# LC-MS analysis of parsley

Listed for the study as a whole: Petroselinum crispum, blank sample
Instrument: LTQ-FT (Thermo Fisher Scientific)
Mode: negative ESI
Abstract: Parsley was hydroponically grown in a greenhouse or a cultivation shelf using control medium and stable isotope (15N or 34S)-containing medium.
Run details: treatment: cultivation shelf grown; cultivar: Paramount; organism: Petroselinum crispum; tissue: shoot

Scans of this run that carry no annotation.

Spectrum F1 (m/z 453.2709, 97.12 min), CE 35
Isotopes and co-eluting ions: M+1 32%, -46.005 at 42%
#ProductMz	rel. int.
435.3527	0.04
407.4605	1.00

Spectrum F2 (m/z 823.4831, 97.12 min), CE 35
#ProductMz	rel. int.
807.8793	0.02
806.6896	0.08
804.1213	0.06
792.7644	0.03
791.9784	0.03
788.7692	0.08
787.6277	0.08
782.5775	0.02
780.6454	0.02
778.1720	0.04
772.9152	0.05
766.4946	0.02
765.1955	0.02
764.4675	1.00
763.4802	0.11
762.6981	0.04
755.7574	0.03
707.3674	0.04
601.1328	0.01
588.0239	0.02
571.5516	0.02
528.3365	0.01
494.2464	0.02
457.4365	0.01
456.3903	0.03
279.3329	0.02

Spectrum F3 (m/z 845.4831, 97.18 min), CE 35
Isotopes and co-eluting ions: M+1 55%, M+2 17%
#ProductMz	rel. int.
700.5784	0.53
699.5302	1.00
682.5514	0.04
681.5353	0.06
554.5671	0.06
553.5438	0.17
536.5713	0.02
535.6367	0.05

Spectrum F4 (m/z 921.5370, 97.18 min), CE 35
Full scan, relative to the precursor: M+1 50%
#ProductMz	rel. int.
902.8327	0.02
877.7137	0.02
875.4528	0.01
775.6744	1.00
775.0394	0.08
757.6176	0.08
713.7629	0.01
635.5272	0.01
579.4590	0.01
507.2881	0.13
505.4070	0.10
489.5539	0.04
487.5643	0.06
433.2817	0.08
431.3572	0.04
415.4911	0.04
413.3263	0.04

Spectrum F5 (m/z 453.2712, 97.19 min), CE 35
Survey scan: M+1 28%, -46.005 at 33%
#ProductMz	rel. int.
435.1374	0.05
407.3700	1.00

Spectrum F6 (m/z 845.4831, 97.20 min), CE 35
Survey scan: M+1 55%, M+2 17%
#ProductMz	rel. int.
701.6047	0.26
700.5617	1.00
699.5698	0.17
683.4985	0.02
682.5423	0.08
555.5558	0.02
554.5624	0.16
553.6033	0.05
537.5726	0.02
536.5586	0.03
535.6034	0.02

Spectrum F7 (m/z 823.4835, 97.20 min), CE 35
#ProductMz	rel. int.
806.5303	0.03
805.9134	0.02
796.4697	0.02
794.1533	0.03
788.6225	0.05
787.4665	0.01
786.6973	0.03
778.1449	0.03
777.2939	0.04
765.1968	0.09
764.4405	1.00
746.4251	0.01
745.4709	0.02
740.7200	0.02
682.1246	0.02
584.5967	0.03
543.6255	0.02
528.1942	0.01
511.5363	0.02
449.4492	0.02
348.8921	0.01
327.2486	0.01
279.2093	0.07
278.3387	0.01
241.0076	0.01

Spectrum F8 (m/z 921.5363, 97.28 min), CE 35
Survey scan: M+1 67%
#ProductMz	rel. int.
902.9817	0.01
877.5082	0.02
775.5428	1.00
757.5581	0.07
507.4214	0.13
505.5094	0.09
489.4251	0.05
487.4615	0.09
433.3309	0.02
431.1503	0.04
415.3163	0.02
413.2999	0.05

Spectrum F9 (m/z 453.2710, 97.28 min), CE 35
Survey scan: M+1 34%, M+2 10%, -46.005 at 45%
#ProductMz	rel. int.
434.9974	0.04
407.4451	1.00

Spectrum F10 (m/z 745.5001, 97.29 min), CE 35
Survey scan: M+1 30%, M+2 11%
#ProductMz	rel. int.
728.7750	0.01
728.0748	0.02
727.3245	0.06
713.7425	0.03
709.2938	0.01
701.4908	0.03
681.2184	0.22
661.6819	0.02
599.6189	0.02
591.9706	0.02
581.4146	0.02
545.6277	0.02
523.5013	0.02
515.6227	0.03
509.5208	0.04
507.3932	0.17
489.3354	0.11
483.4328	0.05
465.3267	0.05
417.2399	0.01
415.3013	0.22
391.2118	0.07
315.3250	0.01
279.2908	1.00

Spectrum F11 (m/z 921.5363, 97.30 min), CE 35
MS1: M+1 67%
#ProductMz	rel. int.
875.4874	0.01
834.6127	0.01
801.4066	0.01
776.5801	0.78
775.5668	1.00
758.5135	0.05
757.5884	0.07
508.3861	0.06
507.3191	0.14
506.5533	0.03
505.5160	0.13
490.4384	0.01
489.4591	0.07
488.5140	0.03
487.3582	0.06
434.4882	0.04
433.4595	0.07
432.4440	0.02
431.3659	0.07
415.4354	0.03
414.3463	0.02
413.1112	0.04
285.2643	0.02

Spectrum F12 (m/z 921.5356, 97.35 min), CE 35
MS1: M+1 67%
#ProductMz	rel. int.
775.5424	1.00
774.4320	0.01
757.5599	0.09
507.4849	0.12
505.3638	0.11
489.5373	0.06
487.3569	0.03
433.3836	0.05
431.2967	0.04
415.3862	0.03
413.3860	0.02

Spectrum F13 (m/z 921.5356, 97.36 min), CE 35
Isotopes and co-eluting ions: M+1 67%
#ProductMz	rel. int.
776.6400	0.59
775.5658	1.00
758.4741	0.04
757.4258	0.04
721.5417	0.01
719.7465	0.02
716.0472	0.02
508.4276	0.06
507.3696	0.10
506.4133	0.10
505.3127	0.10
490.2663	0.02
489.4520	0.08
488.2798	0.02
487.4208	0.08
434.5054	0.03
433.3641	0.04
432.3669	0.03
431.3656	0.04
415.2900	0.05
413.2206	0.05
345.2792	0.02
285.3256	0.01

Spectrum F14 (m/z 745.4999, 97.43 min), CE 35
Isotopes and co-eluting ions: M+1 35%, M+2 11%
#ProductMz	rel. int.
728.3795	0.02
727.0855	0.04
702.1010	0.01
701.3377	0.03
681.1104	0.19
662.1494	0.03
613.0982	0.01
600.2579	0.04
599.5224	0.36
581.4001	0.03
567.6310	0.03
507.4924	0.20
489.3433	0.14
483.4520	0.09
473.1583	0.01
469.0510	0.02
465.4695	0.01
415.0471	0.15
412.4428	0.02
391.3356	0.02
343.1421	0.05
333.2457	0.03
326.8140	0.02
311.1766	0.02
280.0247	0.02
279.2930	1.00
255.3011	0.59
247.0247	0.01

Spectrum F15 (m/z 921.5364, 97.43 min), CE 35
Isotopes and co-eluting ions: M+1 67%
#ProductMz	rel. int.
886.6578	0.01
808.7865	0.01
776.6712	0.63
775.5938	1.00
766.1234	0.01
758.7617	0.06
757.6374	0.03
748.5844	0.02
508.4606	0.06
507.4123	0.13
506.3517	0.07
505.2940	0.11
489.4555	0.05
487.4012	0.09
434.3129	0.02
433.4546	0.05
432.3497	0.01
431.3735	0.08
416.3430	0.03
415.4069	0.06
414.3626	0.04
413.3398	0.04

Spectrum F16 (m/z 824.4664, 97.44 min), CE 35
#ProductMz	rel. int.
805.2695	0.03
792.7841	0.02
788.0774	0.06
786.8111	0.02
778.4919	0.03
777.6812	0.06
764.5417	1.00
763.6457	0.15
740.3965	0.02
731.8954	0.01
585.3211	0.01
584.6143	0.01
573.2501	0.02
554.5191	0.02
535.8308	0.01
494.1927	0.02
454.4854	0.01
392.3633	0.01
381.4376	0.02
361.3775	0.01
292.2454	0.07
241.8581	0.02

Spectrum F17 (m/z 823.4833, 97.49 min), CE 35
#ProductMz	rel. int.
805.6345	1.00
804.9401	0.12
792.3657	0.24
787.5684	0.74
786.5559	0.46
779.9755	0.23
779.0099	0.21
776.9736	0.76
763.6354	0.29
762.8767	0.63
762.2059	0.96
739.1313	0.23
737.9192	0.15
719.1588	0.11
709.7029	0.15
694.8098	0.19
685.3665	0.09
677.6965	0.26
625.5372	0.26
603.6600	0.19
592.3954	0.09
554.3055	0.12
549.5466	0.10
545.6965	0.23
485.2266	0.17
437.4885	0.11
424.9576	0.11
311.1234	0.09

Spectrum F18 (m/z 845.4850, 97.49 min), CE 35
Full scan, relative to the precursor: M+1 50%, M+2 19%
#ProductMz	rel. int.
827.6000	0.02
781.1050	0.19
700.2726	0.01
699.5318	1.00
681.5734	0.06
553.6127	0.19
535.5820	0.05

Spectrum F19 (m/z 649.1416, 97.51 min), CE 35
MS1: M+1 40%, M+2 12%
#ProductMz	rel. int.
647.2574	0.04
632.6027	0.11
631.5069	0.18
630.6548	0.03
617.4404	0.06
605.2431	1.00
603.4188	0.28
595.6744	0.08
594.4732	0.03
593.8152	0.07
575.0865	0.04
560.6876	0.08
530.2307	0.05
515.3338	0.04
508.2057	0.03
495.5794	0.09
477.4822	0.06
422.9407	0.07
408.0859	0.13
397.2515	0.04
396.0325	0.03
388.4730	0.04
350.2464	0.14
320.2539	0.13
302.0426	0.05
291.3655	0.07
265.2228	0.06
210.2552	0.04

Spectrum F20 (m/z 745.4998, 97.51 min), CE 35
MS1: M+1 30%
#ProductMz	rel. int.
736.8170	0.05
728.5026	0.08
710.5373	0.03
702.8455	0.09
688.4647	0.03
681.9250	0.08
628.5001	0.05
600.5733	0.18
599.8344	0.23
575.2590	0.03
532.0474	0.04
520.8895	0.04
508.3719	0.05
507.4512	0.12
490.2966	0.08
484.3612	0.07
483.3391	0.05
476.8918	0.05
466.4134	0.05
416.3581	0.03
415.3170	0.05
392.1932	0.04
391.2715	0.05
332.1822	0.06
326.3812	0.07
285.2911	0.04
279.3029	1.00
256.1963	0.14

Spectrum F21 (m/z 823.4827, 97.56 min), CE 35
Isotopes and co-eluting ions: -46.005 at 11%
#ProductMz	rel. int.
807.3661	0.07
805.3235	0.24
804.5843	0.23
788.6871	0.03
787.8426	0.03
786.5442	0.43
776.9500	0.45
763.7024	0.25
762.4617	1.00
755.2746	0.06
749.8064	0.03
718.9695	0.21
714.9012	0.07
662.4561	0.02
653.2132	0.03
639.5047	0.02
635.4089	0.08
611.6464	0.13
597.5001	0.05
595.1510	0.05
582.4533	0.11
551.0231	0.04
525.5084	0.07
494.3551	0.07
492.3015	0.04
481.4783	0.05
447.4859	0.12
421.7060	0.08

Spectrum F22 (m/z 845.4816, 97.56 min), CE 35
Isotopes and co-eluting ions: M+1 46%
#ProductMz	rel. int.
827.3290	0.01
781.1492	0.10
699.5338	1.00
681.6080	0.07
553.6104	0.18
535.6327	0.05

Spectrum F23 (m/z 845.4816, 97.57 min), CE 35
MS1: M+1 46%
#ProductMz	rel. int.
827.6045	0.01
782.1601	0.01
700.5397	0.42
699.5570	1.00
682.6508	0.03
681.4820	0.05
554.6418	0.05
553.5491	0.12
536.6321	0.02
535.5865	0.03

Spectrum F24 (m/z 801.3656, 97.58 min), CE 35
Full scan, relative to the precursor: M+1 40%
#ProductMz	rel. int.
783.3225	0.01
765.0929	0.01
754.9619	0.03
726.5180	0.02
717.2549	0.02
708.4681	0.02
687.6544	0.02
669.4423	0.34
651.5327	0.04
601.2640	0.01
563.2641	0.29
561.3299	0.01
545.2826	0.15
507.4158	0.01
506.5440	0.10
505.7899	0.06
504.7658	0.02
488.4989	0.12
487.3417	0.03
443.3227	0.04
440.4083	0.02
431.4844	0.03
414.4013	0.04
401.2098	0.03
311.1284	0.05
293.2254	0.03
269.1442	1.00
267.9240	0.04

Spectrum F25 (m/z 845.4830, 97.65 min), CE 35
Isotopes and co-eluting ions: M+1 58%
#ProductMz	rel. int.
781.0640	0.06
699.5559	1.00
681.5170	0.06
553.5292	0.18
535.5698	0.04

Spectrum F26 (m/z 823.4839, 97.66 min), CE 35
#ProductMz	rel. int.
820.7394	0.03
805.9044	0.40
805.0056	0.25
788.7933	0.08
787.8322	0.44
786.6758	0.26
777.4370	0.02
776.8357	0.14
765.6911	0.03
764.0096	0.01
763.3593	0.28
762.4797	1.00
749.0651	0.07
744.7342	0.05
736.7663	0.02
677.5656	0.04
666.5294	0.14
648.7228	0.11
597.3179	0.06
555.9476	0.05
545.0710	0.05
538.3581	0.16
521.9405	0.12
492.5732	0.11
481.3889	0.05
457.1657	0.05

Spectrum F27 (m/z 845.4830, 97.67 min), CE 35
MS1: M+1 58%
#ProductMz	rel. int.
781.8578	0.01
700.6098	0.35
699.5541	1.00
682.5815	0.03
681.5439	0.05
554.6681	0.04
553.6189	0.14
536.6631	0.01
535.5368	0.05

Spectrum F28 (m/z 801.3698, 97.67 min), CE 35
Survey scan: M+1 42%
#ProductMz	rel. int.
669.5081	0.41
651.2430	0.04
563.3416	0.32
551.3202	0.02
545.2598	0.14
507.4837	0.02
506.5649	0.02
505.4266	0.02
488.3336	0.05
487.5016	0.02
443.2723	0.02
431.1992	0.03
414.0550	0.01
311.0792	0.04
269.0546	1.00

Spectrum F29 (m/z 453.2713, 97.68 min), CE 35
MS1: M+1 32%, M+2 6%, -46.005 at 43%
#ProductMz	rel. int.
435.1510	0.04
407.3185	1.00
271.2393	0.01

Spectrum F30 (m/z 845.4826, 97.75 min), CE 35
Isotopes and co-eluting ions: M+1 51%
#ProductMz	rel. int.
700.6700	0.39
699.5599	1.00
682.5257	0.02
681.5651	0.05
554.6013	0.05
553.6094	0.15
536.5444	0.01
535.6268	0.04
